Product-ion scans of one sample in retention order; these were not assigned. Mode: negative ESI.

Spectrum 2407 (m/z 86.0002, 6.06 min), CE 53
strong (>30%): 86.0002
medium (5-30%): 54.3668 54.8596 55.0522 68.7054 70.1700 70.8546

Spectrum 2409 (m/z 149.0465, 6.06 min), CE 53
strong (>30%): 53.9411 55.9075 89.0252 91.9761 99.1040 108.8739 122.9547 125.1203 126.9659 149.0478

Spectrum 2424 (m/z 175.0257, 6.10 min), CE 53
strong (>30%): 57.1598 76.1663 169.1768

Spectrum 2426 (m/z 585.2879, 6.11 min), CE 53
strong (>30%): 55.0412 59.0138 91.9731 145.8978 195.8293 293.1449 345.3589 569.1026

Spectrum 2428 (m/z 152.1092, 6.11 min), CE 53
strong (>30%): 78.1827 81.9428 90.4357 91.9764 99.0004

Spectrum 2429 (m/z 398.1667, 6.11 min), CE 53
strong (>30%): 91.9734 143.0628 150.0717 311.9782 358.2621 370.3539

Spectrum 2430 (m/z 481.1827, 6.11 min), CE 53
strong (>30%): 85.2046 144.0469 167.6284 185.2331

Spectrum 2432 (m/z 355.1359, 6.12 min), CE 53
strong (>30%): 55.1466 61.9884 64.2470 71.2603 91.9756 119.5435 160.7928 195.3159

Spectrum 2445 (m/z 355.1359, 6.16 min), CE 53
strong (>30%): 61.9882
medium (5-30%): 216.1425 259.9495 292.1384 329.2715
weak (<5%): 60.0806

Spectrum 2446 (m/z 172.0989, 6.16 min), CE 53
strong (>30%): 71.0140 110.0991 115.0779
medium (5-30%): 77.0765 91.9755 92.0878 99.0320 123.9850 144.9783 152.0346 162.0105 172.0983

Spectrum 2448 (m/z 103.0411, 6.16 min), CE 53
strong (>30%): 57.0344 59.0137 73.0296 103.0412
medium (5-30%): 51.0487

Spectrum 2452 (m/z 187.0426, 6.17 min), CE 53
strong (>30%): 115.0220 187.0425
medium (5-30%): 96.9609 108.9755

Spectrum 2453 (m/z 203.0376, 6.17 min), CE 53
strong (>30%): 115.0220 203.0373
medium (5-30%): 85.0935 129.0881 139.1496

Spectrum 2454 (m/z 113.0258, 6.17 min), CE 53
strong (>30%): 68.9957 69.0348
medium (5-30%): 63.0836 95.9247

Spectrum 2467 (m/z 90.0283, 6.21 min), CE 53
strong (>30%): 90.0286
weak (<5%): 50.6613 51.3900 55.3559 59.4319 73.2206 78.9995 79.4778

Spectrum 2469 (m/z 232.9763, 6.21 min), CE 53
strong (>30%): 108.0230 109.0309 153.0207
medium (5-30%): 91.0198 96.9610 232.9764
weak (<5%): 81.0347

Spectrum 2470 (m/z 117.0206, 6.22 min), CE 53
strong (>30%): 73.0295 82.0268 99.9269
medium (5-30%): 91.9728

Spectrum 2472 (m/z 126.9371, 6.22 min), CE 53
strong (>30%): 53.4352 58.1973 82.2358 99.7218 110.5811 111.0942 118.1687

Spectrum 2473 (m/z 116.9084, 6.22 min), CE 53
strong (>30%): 73.0298 99.9269
medium (5-30%): 50.1497 50.4062 52.4939 59.3388 61.1720 67.5562 79.2552 87.2719

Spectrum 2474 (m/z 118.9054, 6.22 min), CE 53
strong (>30%): 72.9933 75.0091
medium (5-30%): 54.7753 79.1747 111.4485

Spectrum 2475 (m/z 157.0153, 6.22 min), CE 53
strong (>30%): 53.9382 56.1056 57.1388 67.1238 100.8688 102.2865 112.8724

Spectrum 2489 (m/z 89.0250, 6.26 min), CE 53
strong (>30%): 89.0251
weak (<5%): 71.0140 87.0093

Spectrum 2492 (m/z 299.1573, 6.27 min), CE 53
strong (>30%): 56.9420 91.9731 116.1125 137.8261 139.8761

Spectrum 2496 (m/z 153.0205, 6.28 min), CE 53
strong (>30%): 108.0230 109.0307
medium (5-30%): 89.0692 153.0202

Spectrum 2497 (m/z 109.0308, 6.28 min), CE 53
strong (>30%): 109.0310
medium (5-30%): 72.3731 80.4680

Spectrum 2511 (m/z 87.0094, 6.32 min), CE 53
strong (>30%): 87.0093
medium (5-30%): 50.5483 56.7472 72.9405 85.4401

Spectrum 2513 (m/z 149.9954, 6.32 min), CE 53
strong (>30%): 67.0243 112.9693 141.8421 149.9954

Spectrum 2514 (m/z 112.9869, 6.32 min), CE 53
strong (>30%): 68.9958 69.0347 91.9721 91.9771

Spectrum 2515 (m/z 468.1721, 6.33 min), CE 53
strong (>30%): 54.7227 67.2376 87.0097 193.3442 307.8721

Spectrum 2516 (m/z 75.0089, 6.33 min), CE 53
strong (>30%): 75.0090
medium (5-30%): 52.5637 54.4886 61.5559 68.9166

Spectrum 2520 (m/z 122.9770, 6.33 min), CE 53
strong (>30%): 79.9578
medium (5-30%): 57.0245 94.9818 122.9772

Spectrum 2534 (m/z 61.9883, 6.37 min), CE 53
strong (>30%): 61.9883

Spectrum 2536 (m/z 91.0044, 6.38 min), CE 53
strong (>30%): 50.6547 62.9658 66.3395 72.4285

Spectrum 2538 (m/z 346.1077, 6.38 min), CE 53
strong (>30%): 346.1096
medium (5-30%): 58.9353 71.9590 72.9389 82.0306 206.7547 270.1219 299.0686

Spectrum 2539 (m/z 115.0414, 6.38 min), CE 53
strong (>30%): 51.9336 66.3400 97.4640

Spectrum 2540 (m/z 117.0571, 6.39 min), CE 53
strong (>30%): 71.0502 73.0296 79.8824 99.9268 117.0574

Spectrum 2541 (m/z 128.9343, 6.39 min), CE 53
strong (>30%): 50.2669 74.4184 74.8092 91.9756 126.2444

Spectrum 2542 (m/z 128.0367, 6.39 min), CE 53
strong (>30%): 106.3374 109.2075 128.0368
medium (5-30%): 52.3692 64.5298

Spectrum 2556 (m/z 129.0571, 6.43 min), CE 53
strong (>30%): 67.0129 91.9725 91.9778 129.0571

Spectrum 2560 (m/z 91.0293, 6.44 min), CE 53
strong (>30%): 91.0292
medium (5-30%): 51.6690 57.1762 57.9709 88.1960

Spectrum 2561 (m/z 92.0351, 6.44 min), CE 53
strong (>30%): 92.0353
medium (5-30%): 74.9587

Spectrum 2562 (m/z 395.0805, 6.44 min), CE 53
strong (>30%): 91.9732 91.9780 107.0512 119.0521 139.1416 157.9008 271.1339 355.0276 358.0459 395.0831

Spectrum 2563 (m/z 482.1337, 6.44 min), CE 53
strong (>30%): 89.9730 91.9744 170.0528 188.9869 321.9575 335.3091 395.3323 399.7082 478.9029

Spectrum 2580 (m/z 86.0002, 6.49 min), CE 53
strong (>30%): 86.0002
medium (5-30%): 51.5638 57.6287 61.8649 62.6399 66.8412 67.2299 75.3043 76.8900 82.5769

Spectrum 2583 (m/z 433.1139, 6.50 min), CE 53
strong (>30%): 50.9365 59.0137 68.9454 78.9541 108.0232 120.0070 148.1595 164.8497 176.9810 249.1899 257.0824 400.6585 433.1133

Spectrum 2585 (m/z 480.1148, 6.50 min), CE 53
strong (>30%): 52.1491 61.9883 112.5121 168.7373 180.7730 231.1305 270.0464
medium (5-30%): 53.6641 62.4506 64.4537 70.2918 80.5916

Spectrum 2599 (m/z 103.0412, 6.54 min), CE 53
strong (>30%): 57.0344 59.0137 63.9275 73.0297 91.9760 103.0413

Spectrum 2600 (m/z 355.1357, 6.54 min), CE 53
strong (>30%): 61.9882 72.1126 93.7446 158.6562 202.1771 330.4859
medium (5-30%): 53.7743 63.2611

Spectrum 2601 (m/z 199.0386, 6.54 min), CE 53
strong (>30%): 53.9945 63.3734 70.4761 72.7434 84.7114 91.9751 128.8102

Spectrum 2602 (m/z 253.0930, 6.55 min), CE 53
strong (>30%): 75.9413 91.9733 102.9885 112.8671 114.0745 200.9357 208.1642

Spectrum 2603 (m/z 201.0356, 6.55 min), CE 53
strong (>30%): 53.4989 60.2107 60.2691 121.0670 142.7035 167.6633 191.5520

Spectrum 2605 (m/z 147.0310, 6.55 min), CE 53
strong (>30%): 57.0344 85.0301 85.1008 129.0213

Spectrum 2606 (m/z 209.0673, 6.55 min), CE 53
strong (>30%): 54.0362 71.0712 79.9576 91.9724 95.1018 119.0406 172.1481

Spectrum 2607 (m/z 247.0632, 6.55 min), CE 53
strong (>30%): 88.1239 89.0253 100.9678 115.0224 148.8733 167.0725 193.1968 247.0629

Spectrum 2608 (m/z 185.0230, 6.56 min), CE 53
strong (>30%): 66.6886 104.2440 145.3602

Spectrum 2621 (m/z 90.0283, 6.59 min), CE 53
strong (>30%): 90.0284
weak (<5%): 52.2115 53.8409 56.2402 56.2803 70.5129 71.2148 74.6775

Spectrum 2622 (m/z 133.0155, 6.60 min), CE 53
strong (>30%): 71.0139 115.0050 133.0157
medium (5-30%): 72.9935 89.0252

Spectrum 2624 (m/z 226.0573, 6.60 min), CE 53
strong (>30%): 64.7825 81.5581 88.0101 91.9741 123.4581 137.3680 217.3060
medium (5-30%): 59.9817

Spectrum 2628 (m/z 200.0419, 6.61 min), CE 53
strong (>30%): 71.1427 74.5930 75.4123 75.9217 78.3463 89.5564 89.6522 92.5028 104.5690 119.1654 193.9934

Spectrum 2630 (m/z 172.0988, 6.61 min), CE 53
strong (>30%): 53.9400 56.9298 101.1268 110.0989 115.0781

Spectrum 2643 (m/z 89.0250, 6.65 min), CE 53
strong (>30%): 89.0251
weak (<5%): 71.0139 87.0095

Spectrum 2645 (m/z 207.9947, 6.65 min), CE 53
strong (>30%): 79.9578 150.0336
medium (5-30%): 57.9441 63.9733 91.0197 91.9748 122.0387 139.9310 168.0168

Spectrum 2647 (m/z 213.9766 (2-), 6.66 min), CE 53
strong (>30%): 79.9576 117.0360 134.0207 173.9983 268.0379
medium (5-30%): 63.0238 65.0032 83.0142 107.0150 118.0396 134.5221 174.5000 269.0403
weak (<5%): 72.4609 95.4327 101.5258 128.2026 154.0421 163.9503 171.6542 267.8108 373.9012

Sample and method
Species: Rattus norvegicus
MS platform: Thermo Q Exactive Orbitrap
Sample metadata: health: chronic social isolation (depression model); treatment: fluoxetine; material: serum; dose: 15 mg/kg/day; time: 3 weeks treatment; group: Chronic social isolation
Title: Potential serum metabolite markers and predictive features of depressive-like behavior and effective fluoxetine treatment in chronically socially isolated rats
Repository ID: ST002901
